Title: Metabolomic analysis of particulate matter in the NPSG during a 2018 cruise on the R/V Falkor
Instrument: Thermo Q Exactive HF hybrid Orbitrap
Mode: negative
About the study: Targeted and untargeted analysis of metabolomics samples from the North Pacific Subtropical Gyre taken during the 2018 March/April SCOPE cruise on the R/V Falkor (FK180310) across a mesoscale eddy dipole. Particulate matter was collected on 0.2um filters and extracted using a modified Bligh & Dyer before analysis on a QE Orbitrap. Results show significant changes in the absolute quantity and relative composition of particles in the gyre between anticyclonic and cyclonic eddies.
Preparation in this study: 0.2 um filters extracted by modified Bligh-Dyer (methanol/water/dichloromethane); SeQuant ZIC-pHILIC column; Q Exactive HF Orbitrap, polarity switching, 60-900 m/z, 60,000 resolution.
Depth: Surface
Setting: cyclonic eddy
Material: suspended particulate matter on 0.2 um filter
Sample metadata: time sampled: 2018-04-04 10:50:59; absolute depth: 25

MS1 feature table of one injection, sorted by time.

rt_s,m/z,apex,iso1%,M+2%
1239,379.876,1.8e5,-,-
1240,369.386,2.6e5,-,-
1240,273.925,2.2e5,-,-
1241,462.868,2.9e5,-,-
1241,363.860,2.0e5,-,-
1242,315.902,3.4e5,-,-
1242,667.286,2.1e5,-,-
1242,311.882,1.9e5,-,-
1242,229.826,1.5e5,-,-
1243,227.337,3.9e5,-,-
1243,376.371,3.7e5,-,-
1243,312.876,3.0e5,-,-
1243,342.883,2.7e5,-,-
1244,549.319,6.7e5,-,-
1244,724.086,6.3e5,-,-
1244,760.084,3.9e5,-,-
1244,76.969,2.1e5,-,-
1244,99.044,1.3e5,-,-
1245,356.375,4.2e5,-,-
1245,270.942,3.2e5,-,-
1245,352.868,2.4e5,-,-
1245,255.233,2.0e5,-,-
1245,60.967,6.3e5,-,-
1245,185.975,2.4e5,-,-
1246,622.796,4.4e5,-,-
1246,343.897,4.3e5,-,-
1246,822.756,3.1e5,-,-
1246,91.021,2.3e5,-,-
1247,65.997,6.3e5,-,-
1247,66.009,6.3e5,-,-
1247,175.062,5.5e5,-,-
1247,125.035,4.7e5,-,-
1247,161.046,4.7e5,-,-
1247,149.046,4.5e5,-,-
1247,99.019,4.4e5,-,-
1247,97.040,4.3e5,-,-
1247,71.982,4.0e5,-,-
1247,69.008,3.7e5,-,-
1247,375.376,3.7e5,-,-
1247,747.749,3.2e5,-,-
1247,90.009,3.2e5,-,-
1247,123.019,3.2e5,-,-
1247,189.078,3.1e5,-,-
1247,144.056,3.0e5,-,-
1247,795.405,3.0e5,-,-
1247,111.019,2.7e5,-,-
1247,187.062,2.7e5,-,-
1247,202.073,2.4e5,-,-
1247,96.008,1.8e5,-,-
1248,163.062,6.4e5,-,-
1248,381.880,5.5e5,-,-
1248,123.055,5.4e5,-,-
1248,702.790,4.6e5,-,-
1248,761.750,3.5e5,-,-
1248,113.034,3.1e5,-,-
1248,652.817,3.1e5,-,-
1248,152.046,3.0e5,-,-
1248,227.341,2.9e5,-,-
1248,808.062,2.5e5,-,-
1248,663.776,2.4e5,-,-
1248,626.128,2.3e5,-,-
1248,80.916,1.9e5,-,-
1248,133.040,1.9e5,-,-
1248,94.029,1.6e5,-,-
1249,833.722,5.3e5,-,-
1249,782.409,5.1e5,-,-
1249,676.444,3.3e5,-,-
1249,588.300,3.3e5,-,-
1249,712.098,3.0e5,-,-
1249,114.019,2.9e5,-,-
1249,745.431,2.6e5,-,-
1249,781.244,2.5e5,-,-
1249,710.118,2.4e5,-,-
1249,173.046,2.4e5,-,-
1249,310.935,2.1e5,-,-
1250,694.807,2.8e5,-,-
1251,171.960,5.5e5,-,-
1251,717.446,3.6e5,-,-
1251,146.035,2.8e5,-,-
1251,610.794,2.1e5,-,-
1251,795.740,2.1e5,-,-
1251,139.050,2.1e5,-,-
1252,516.831,6.0e5,-,-
1252,800.771,4.4e5,-,-
1252,800.730,3.9e5,-,-
1252,644.297,2.9e5,-,-
1252,75.008,2.8e5,-,-
1252,747.247,2.8e5,-,-
1252,261.918,2.1e5,-,-
1253,752.758,5.5e5,-,-
1253,675.279,4.1e5,72,-
1253,821.719,3.5e5,-,-
1253,641.282,3.5e5,-,-
1253,349.884,2.7e5,-,-
1253,416.899,2.5e5,-,-
1253,65.997,6.1e5,-,-
1253,110.035,5.4e5,-,-
1253,108.019,4.7e5,-,-
1253,527.832,4.5e5,-,-
1253,682.766,4.0e5,-,-
1253,138.066,3.8e5,-,-
1253,653.794,3.8e5,-,-
1253,137.035,3.7e5,-,-
1253,822.718,3.3e5,-,-
1253,61.027,3.0e5,-,-
1253,243.919,2.6e5,-,-
1253,241.922,2.0e5,-,-
1254,803.070,5.7e5,-,-
1254,830.051,4.4e5,-,-
1254,750.261,3.8e5,-,-
1254,720.768,3.7e5,-,-
1254,830.729,3.5e5,-,-
1254,93.008,3.3e5,-,-
1254,728.260,3.2e5,-,-
1254,93.033,2.1e5,-,-
1255,747.088,3.2e5,-,-
1255,160.051,2.1e5,-,-
1256,867.215,2.8e5,-,-
1256,273.953,2.0e5,-,-
1256,668.789,1.9e5,-,-
1256,337.905,1.8e5,-,-
1256,253.927,1.6e5,-,-
1257,697.440,4.4e5,-,-
1259,811.764,5.5e5,-,-
1259,805.737,3.0e5,-,-
1259,82.974,3.0e5,-,-
1259,284.408,2.9e5,-,-
1259,735.747,2.8e5,-,-
1259,736.799,2.2e5,-,-
1259,634.297,2.2e5,-,-
1260,145.978,6.6e5,-,-
1260,761.751,4.0e5,-,-
1260,720.267,3.8e5,-,-
1260,648.453,3.7e5,-,-
1260,789.780,3.2e5,-,-
1260,384.877,2.1e5,-,-
1260,123.970,6.5e5,-,-
1261,833.723,5.1e5,-,-
1261,697.107,4.8e5,-,-
1261,593.809,4.2e5,-,-
1261,747.421,3.3e5,-,-
1261,349.390,2.9e5,-,-
1261,803.242,2.7e5,-,-
1262,897.705,6.4e5,-,-
1262,761.252,5.6e5,-,-
1262,814.234,4.8e5,-,-
1262,705.799,4.4e5,-,-
1262,825.395,4.0e5,-,-
1262,817.731,3.5e5,-,-
1262,781.247,3.2e5,-,-
1262,689.777,2.6e5,-,-
1262,187.955,2.5e5,-,-
1262,676.445,2.4e5,-,-
1262,227.947,2.4e5,-,-
1262,841.708,2.2e5,-,-
1262,134.972,1.8e5,-,-
1263,759.408,6.0e5,56,-
1263,838.392,5.8e5,-,-
1263,689.441,5.6e5,-,-
1263,143.990,2.5e5,-,-
1263,312.876,1.8e5,-,-
1264,719.430,6.6e5,-,-
1264,817.397,6.2e5,-,-
1264,790.074,4.9e5,-,-
1264,739.428,4.2e5,-,-
1264,727.251,3.6e5,-,-
1264,750.763,3.4e5,-,-
1265,124.982,4.6e5,-,-
1265,727.785,4.0e5,-,-
1265,180.926,2.5e5,-,-
1266,443.853,4.6e5,-,-
1266,102.989,4.5e5,-,-
1266,313.918,3.5e5,-,-
1266,310.935,3.4e5,-,-
1266,114.935,2.4e5,-,-
1266,251.421,2.4e5,-,-
1267,873.714,3.8e5,-,-
1267,803.404,3.2e5,-,-
1267,133.040,2.5e5,-,-
1267,588.300,2.4e5,-,-
1267,663.776,2.3e5,-,-
1267,111.055,6.2e5,-,-
1267,175.062,6.0e5,-,-
1267,125.034,5.8e5,-,-
1267,708.766,5.7e5,-,-
1267,523.860,5.5e5,-,-
1267,780.739,5.5e5,-,-
1267,732.763,4.9e5,-,-
1267,399.884,4.8e5,-,-
1267,159.067,4.6e5,-,-
1267,760.086,4.5e5,-,-
1267,227.340,4.5e5,-,-
1267,149.046,4.4e5,-,-
1267,157.051,4.3e5,-,-
1267,171.067,4.0e5,-,-
1267,185.971,3.6e5,-,-
1267,189.078,3.6e5,-,-
1267,610.789,3.0e5,-,-
1267,113.034,2.8e5,-,-
1267,69.008,2.7e5,-,-
1267,119.024,2.5e5,-,-
1267,187.062,2.4e5,-,-
1267,866.042,2.4e5,-,-
1267,82.974,2.4e5,-,-
1267,395.372,1.5e5,-,-
1268,527.331,6.4e5,-,-
1268,139.993,6.0e5,-,-
1268,689.447,4.3e5,-,-
1268,369.386,3.8e5,-,-
1268,168.961,3.1e5,-,-
1268,243.919,3.1e5,-,-
1269,293.920,3.7e5,-,-
1269,99.019,2.8e5,-,-
1269,116.024,2.8e5,-,-
1269,378.906,2.6e5,-,-
1270,177.946,3.8e5,-,-
1270,675.279,3.5e5,-,-
1270,255.233,2.3e5,-,-
1270,202.073,2.3e5,-,-
1271,814.733,5.0e5,-,-
1271,750.263,4.1e5,-,-
1271,561.320,3.7e5,-,-
1271,818.066,3.4e5,-,-
1271,394.929,2.9e5,-,-
1271,61.027,2.6e5,-,-
1272,602.304,6.5e5,-,-
1272,574.820,6.4e5,-,-
1272,708.269,5.6e5,-,-
1272,795.405,4.4e5,-,-
1272,589.831,4.4e5,-,-
1272,692.782,4.3e5,-,-
1272,689.440,4.2e5,-,-
1272,90.009,3.2e5,-,-
1272,273.954,2.7e5,-,-
1272,288.964,2.5e5,-,-
1272,663.276,2.4e5,-,-
1272,458.832,2.3e5,-,-
1272,445.890,2.1e5,-,-
1272,230.928,2.0e5,-,-
1273,794.730,6.5e5,-,-
1273,402.372,5.4e5,-,-
1273,167.960,5.3e5,-,-
1273,808.062,4.7e5,-,-
1273,825.061,4.7e5,-,-
1273,227.336,4.5e5,-,-
1273,641.781,4.4e5,-,-
1273,675.778,3.6e5,-,-
1273,204.970,3.5e5,-,-
1273,697.441,3.3e5,86,-
1273,354.936,3.1e5,-,-
1273,349.883,2.7e5,-,-
1274,699.774,5.8e5,-,-
1274,843.382,5.3e5,-,-
1274,246.942,4.3e5,-,-
1274,725.098,3.4e5,-,-
1274,694.807,3.1e5,-,-
1275,855.725,6.4e5,-,-
1275,769.772,6.2e5,-,-
1275,833.742,4.7e5,-,-
1275,811.764,4.0e5,-,-
1275,822.755,3.9e5,-,-
1275,780.233,3.5e5,-,-
1275,81.990,3.3e5,-,-
1275,788.733,2.6e5,-,-
1275,728.260,2.3e5,-,-
1275,146.071,2.1e5,-,-
1275,704.107,5.1e5,-,-
1275,838.728,4.6e5,-,-
1275,768.084,3.7e5,-,-
1275,803.743,3.6e5,-,-
1275,507.334,2.9e5,-,-
1275,701.751,2.4e5,-,-
1276,878.210,5.8e5,103,-
1276,71.982,4.7e5,-,-
1276,667.285,4.6e5,-,-
1276,747.748,4.0e5,-,-
1276,833.720,3.9e5,-,-
1276,60.957,3.2e5,-,-
1276,115.075,3.0e5,-,-
1276,874.701,2.9e5,-,-
1276,588.799,2.5e5,-,-
1276,182.955,2.4e5,-,-
1277,821.720,4.5e5,-,-
1277,626.129,3.4e5,-,-
1277,376.907,3.0e5,-,-
1278,710.121,6.5e5,-,-
1278,610.825,6.2e5,-,-
1278,614.302,4.3e5,-,-
1278,738.114,2.9e5,-,-
1278,143.990,2.5e5,-,-
1279,754.752,6.5e5,-,-
1279,277.925,5.6e5,-,-
1279,568.304,4.5e5,-,-
1279,227.339,4.0e5,-,-
1279,810.730,3.8e5,-,-
1279,728.761,3.5e5,-,-
1279,239.930,2.4e5,-,-
1279,270.920,1.9e5,-,-
1280,60.967,5.0e5,-,-
1280,689.100,3.1e5,-,-
1280,747.421,2.7e5,-,-
1280,515.852,2.7e5,-,-
1280,416.899,2.3e5,-,-
1281,124.971,3.9e5,-,-
1281,745.437,2.4e5,-,-
1282,724.774,5.4e5,-,-
1282,349.390,3.2e5,-,-
1282,833.216,2.6e5,-,-
1282,327.904,2.1e5,-,-
1282,737.417,6.1e5,-,-
1282,356.873,5.8e5,-,-
1282,830.051,5.2e5,-,-
1282,747.789,4.5e5,-,-
1282,760.085,4.1e5,-,-
1282,61.017,2.5e5,-,-
1283,676.111,5.6e5,-,-
1283,508.850,5.3e5,-,-
1283,304.902,3.8e5,-,-
1283,146.979,3.7e5,-,-
1283,702.793,2.4e5,-,-
1283,284.407,1.9e5,-,-
1284,431.868,6.3e5,-,-
1284,462.869,4.2e5,-,-
1284,112.985,3.6e5,-,-
1284,135.944,1.8e5,-,-
1284,91.021,1.8e5,-,-
1285,711.432,6.7e5,-,-
1285,111.055,6.5e5,-,-
1285,780.232,6.1e5,-,-
1285,97.040,5.9e5,-,-
1285,545.819,3.9e5,-,-
1285,867.215,3.8e5,-,-
1285,873.714,3.4e5,-,-
1285,69.008,2.7e5,-,-
1285,349.883,2.4e5,-,-
1286,458.832,3.8e5,-,-
1286,93.008,3.1e5,-,-
1286,138.066,2.8e5,-,-
1286,369.386,2.7e5,-,-
1286,187.062,2.2e5,-,-
1287,747.247,3.5e5,-,-
1287,814.731,3.3e5,-,-
1287,514.819,3.2e5,-,-
1287,182.955,2.4e5,-,-
1288,185.975,3.0e5,-,-
1288,752.079,2.5e5,-,-
1288,147.067,2.4e5,-,-
1289,621.286,6.3e5,-,-
1289,727.251,5.1e5,-,-
1289,302.891,5.1e5,-,-
1289,701.751,4.9e5,-,-
1289,651.783,4.8e5,-,-
1289,787.719,4.5e5,-,-
1289,641.283,4.4e5,-,-
1289,807.716,3.8e5,-,-
1289,342.883,3.6e5,-,-
1289,206.911,2.8e5,-,-
1289,247.931,2.5e5,-,-
1289,538.781,2.5e5,-,-
1289,115.075,2.0e5,-,-
1289,674.268,6.1e5,-,-
1289,190.943,6.0e5,-,-
1289,288.896,5.9e5,-,-
1289,754.732,5.2e5,-,-
1289,702.098,4.7e5,-,-
1289,363.860,4.6e5,-,-
1289,246.904,4.0e5,-,-
1289,328.879,3.3e5,-,-
1289,90.970,3.0e5,-,-
1289,394.851,2.8e5,-,-
1289,617.777,2.2e5,-,-
1289,273.925,2.0e5,-,-
1289,780.073,1.7e5,-,-
1290,470.838,6.3e5,-,-
1290,668.764,6.0e5,-,-
1290,356.375,5.2e5,-,-
1290,885.695,3.9e5,-,-
1290,788.730,3.8e5,-,-
1290,434.843,3.5e5,-,-
1290,133.051,3.1e5,-,-
1290,663.276,3.0e5,-,-
1290,237.932,2.9e5,-,-
1290,219.175,2.8e5,-,-
1290,606.789,2.5e5,-,-
1290,564.796,2.3e5,-,-
1290,160.051,2.0e5,-,-
1290,202.073,2.0e5,-,-
1290,610.290,1.9e5,-,-
